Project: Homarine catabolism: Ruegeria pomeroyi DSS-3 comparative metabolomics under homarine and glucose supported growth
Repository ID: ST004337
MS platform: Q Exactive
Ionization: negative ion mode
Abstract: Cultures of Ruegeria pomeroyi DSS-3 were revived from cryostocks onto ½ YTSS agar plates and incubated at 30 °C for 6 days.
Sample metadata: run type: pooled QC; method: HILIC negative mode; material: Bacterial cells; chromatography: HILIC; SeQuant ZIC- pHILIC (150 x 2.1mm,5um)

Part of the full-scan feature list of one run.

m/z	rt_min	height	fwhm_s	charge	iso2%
176.0821	22.01	5.0e4	20	-	-
211.0732	22.01	4.7e4	16	-	-
117.0446	22.01	4.6e4	22	-	-
135.0383	22.03	4.6e4	7	-	-
218.0679	22.03	4.2e4	38	-	-
82.0479	22.03	3.9e4	16	-	-
116.0242	22.05	1.2e5	31	-	-
204.0885	22.05	5.5e4	50	-	-
126.0185	22.05	4.8e4	23	-	-
119.0351	22.05	4.3e4	11	-	-
143.0352	22.05	3.5e4	12	-	-
119.0239	22.06	1.8e5	48	-	-
96.9836	22.06	5.4e4	93	-	-
158.0715	22.06	5.3e4	61	-	-
225.0889	22.06	5.2e4	23	-	-
88.9868	22.06	4.6e4	5	-	-
61.0263	22.06	4.2e4	10	-	-
226.0731	22.06	4.2e4	11	-	-
156.9956	22.06	4.1e4	12	-	-
108.0443	22.06	3.6e4	21	-	-
180.0408	22.06	3.4e4	7	-	-
61.0042	22.08	8.0e4	17	-	-
142.0400	22.08	5.8e4	50	-	-
187.0731	22.08	3.8e4	6	-	-
213.0881	22.08	3.6e4	8	-	-
178.0726	22.08	3.3e4	6	-	-
220.9358	22.13	4.2e4	17	-	-
228.9315	22.14	9.2e4	101	-	-
156.0404	22.14	5.3e4	10	-	-
92.0130	22.14	4.2e4	5	-	-
242.1044	22.14	3.3e4	12	-	-
237.1242	22.16	5.1e4	94	-	-
61.0087	22.17	4.9e4	39	-	-
61.0166	22.19	2.3e5	5	-	-
181.0724	22.19	4.4e4	19	-	-
230.1043	22.19	3.9e4	6	-	-
125.0708	22.21	4.9e4	5	-	-
94.0398	22.21	4.3e4	16	-	-
276.9316	22.21	4.0e4	12	-	-
194.9053	22.21	3.9e4	12	-	-
108.0191	22.23	2.9e5	65	-	-
100.0028	22.23	1.0e5	8	-	-
168.0405	22.23	6.4e4	39	-	-
88.9868	22.23	5.7e4	61	-	-
93.0445	22.23	5.4e4	7	-	-
154.0247	22.23	3.8e4	11	-	-
173.9566	22.24	5.7e4	67	-	-
116.9584	22.24	4.6e4	28	-	-
232.9243	22.27	5.4e4	38	-	-
115.0289	22.27	4.9e4	23	-	-
148.0618	22.27	3.3e4	10	-	-
61.0143	22.29	7.4e4	16	-	-
244.9055	22.29	5.2e4	17	-	-
61.0043	22.34	6.0e4	19	-	-
183.0668	22.34	5.5e4	21	-	-
172.0507	22.34	4.8e4	17	-	-
156.9955	22.34	4.1e4	13	-	-
103.0388	22.34	3.7e4	14	-	-
220.0835	22.34	3.7e4	16	-	-
164.0651	22.34	3.5e4	13	-	-
82.0398	22.35	3.2e5	69	-	-
61.0365	22.39	9.2e4	14	-	-
196.9351	22.39	4.8e4	18	-	-
199.0732	22.39	3.9e4	12	-	-
93.0445	22.39	3.9e4	12	-	-
217.0725	22.39	3.8e4	16	-	-
117.0446	22.39	3.4e4	11	-	-
204.0885	22.40	4.8e4	14	-	-
61.0257	22.40	4.6e4	8	-	-
232.9243	22.42	4.6e4	14	-	-
178.9332	22.43	5.1e4	15	-	-
194.9392	22.43	4.8e4	179	-	-
174.9539	22.43	4.7e4	36	-	-
112.0028	22.43	4.1e4	7	-	-
255.1002	22.43	3.9e4	6	-	-
174.0778	22.45	5.0e4	14	-	-
243.0997	22.45	4.0e4	20	-	-
164.9385	22.47	3.3e4	6	-	-
158.0462	22.48	5.7e4	17	-	-
79.0289	22.48	5.3e4	13	-	-
230.1044	22.48	5.3e4	12	-	-
122.0236	22.48	3.8e4	14	-	-
117.0197	22.48	3.6e4	13	-	-
241.0841	22.48	3.4e4	13	-	-
142.0612	22.48	3.3e4	10	-	-
83.0319	22.50	5.1e4	23	-	-
123.0300	22.50	3.8e4	7	-	-
185.0461	22.52	4.2e4	6	-	-
82.0479	22.55	4.8e4	18	-	-
254.9187	22.55	3.6e4	7	-	-
148.0619	22.56	3.3e4	7	-	-
214.0812	22.58	9.8e4	7	-	-
61.0007	22.60	2.4e5	14	-	-
84.9894	22.60	5.3e4	60	-	-
320.8957	22.60	4.0e4	18	-	-
61.0166	22.61	1.7e5	5	-	-
238.8884	22.61	3.8e4	10	-	-
156.9955	22.66	4.1e4	13	-	-
138.0662	22.69	2.3e5	25	-	-
198.0779	22.69	1.3e5	9	-	-
61.0164	22.69	1.1e5	6	-	-
230.1045	22.69	5.0e4	10	-	-
188.0934	22.69	4.2e4	7	-	-
199.1698	22.69	4.2e4	31	-	-
211.0730	22.69	4.0e4	10	-	-
121.0589	22.69	3.4e4	11	-	-
186.0778	22.71	1.8e5	162	-	-
94.0034	22.71	1.2e5	5	-	-
220.0835	22.71	5.4e4	9	-	-
112.0504	22.71	4.2e4	28	-	-
241.0842	22.71	3.8e4	9	-	-
108.0321	22.71	3.6e4	8	-	-
137.0709	22.71	3.3e4	9	-	-
181.0723	22.72	3.8e4	8	-	-
151.0696	22.72	3.7e4	9	-	-
154.0248	22.72	3.3e4	14	-	-
96.0442	22.76	3.7e4	9	-	-
143.0704	22.77	3.5e4	11	-	-
166.9565	22.79	8.2e4	79	-	-
140.9646	22.79	4.2e4	7	-	-
107.0367	22.81	4.6e4	12	-	-
165.0185	22.81	3.7e4	45	-	-
61.0158	22.82	1.8e5	6	-	-
194.9052	22.82	3.7e4	27	-	-
169.0511	22.84	5.7e4	31	-	-
228.0696	22.84	4.7e4	20	-	-
123.0664	22.84	4.6e4	17	-	-
71.0125	22.85	5.6e4	35	-	-
123.8657	22.85	3.3e4	28	-	-
61.0052	22.87	5.2e4	16	-	-
156.9956	22.89	3.7e4	7	-	-
82.9597	22.89	3.4e4	5	-	-
69.0162	22.90	4.5e4	6	-	-
199.1698	22.92	5.1e4	10	-	-
254.9190	22.92	4.4e4	11	-	-
185.0459	22.92	4.1e4	5	-	-
144.9744	22.94	5.5e4	67	-	-
122.0712	22.94	5.0e4	31	-	-
129.0910	22.95	1.1e5	51	-	-
234.0994	22.95	4.1e4	10	-	-
132.0386	22.95	3.8e4	10	-	-
61.0165	22.97	2.0e5	7	-	-
74.9925	22.97	7.8e4	41	-	-
61.0267	22.98	4.4e4	18	-	-
314.8863	22.98	4.1e4	37	-	-
121.0589	22.98	3.9e4	13	-	-
223.0834	22.98	3.5e4	6	-	-
221.0675	22.98	3.3e4	21	-	-
196.9350	23.02	5.9e4	23	-	-
238.8884	23.02	5.8e4	19	-	-
174.9538	23.02	5.0e4	8	-	-
145.0398	23.02	4.3e4	9	-	-
237.1242	23.02	4.2e4	12	-	-
158.0350	23.03	1.3e5	6	-	-
214.0808	23.03	9.6e4	30	-	-
328.8787	23.03	7.5e4	30	-	-
92.0129	23.03	6.9e4	10	-	-
196.0621	23.03	6.1e4	35	-	-
215.0933	23.03	5.1e4	10	-	-
149.0822	23.03	4.9e4	10	-	-
178.0727	23.03	4.6e4	22	-	-
96.0442	23.03	3.9e4	11	-	-
61.0168	23.06	2.1e5	16	-	-
188.9537	23.06	3.9e4	9	-	-
162.9592	23.08	1.7e5	120	-	-
61.0028	23.08	8.7e4	9	-	-
140.9645	23.10	5.6e4	16	-	-
99.0075	23.10	5.1e4	6	-	-
195.0516	23.10	3.9e4	5	-	-
328.9251	23.13	9.9e4	59	-	-
200.0936	23.13	6.3e4	41	-	-
163.0505	23.13	5.6e4	13	-	-
207.0517	23.14	5.6e4	11	-	-
119.0351	23.14	5.6e4	19	-	-
115.0025	23.14	4.2e4	21	-	-
96.9684	23.16	2.3e5	126	-	-
188.9387	23.16	8.8e4	88	-	-
208.0722	23.16	4.3e4	13	-	-
230.0679	23.17	5.2e4	27	-	-
61.0089	23.19	7.6e4	36	-	-
148.9609	23.19	6.1e4	11	-	-
226.8810	23.19	5.9e4	82	-	-
151.0697	23.19	5.6e4	8	-	-
61.0260	23.19	5.6e4	58	-	-
116.9584	23.19	4.8e4	40	-	-
243.0997	23.19	4.5e4	9	-	-
142.0248	23.21	5.2e4	10	-	-
165.0296	23.21	4.7e4	14	-	-
124.0585	23.21	3.8e4	19	-	-
164.9385	23.22	7.6e4	17	-	-
172.9162	23.22	3.8e4	18	-	-
80.0105	23.22	3.8e4	9	-	-
256.8904	23.25	8.6e4	59	-	-
112.0222	23.25	4.1e4	12	-	-
103.0138	23.25	3.8e4	9	-	-
241.0841	23.27	6.3e4	23	-	-
93.0196	23.27	6.3e4	10	-	-
184.0621	23.29	1.2e5	5	-	-
210.0780	23.29	6.6e4	58	-	-
184.0718	23.29	4.4e4	7	-	-
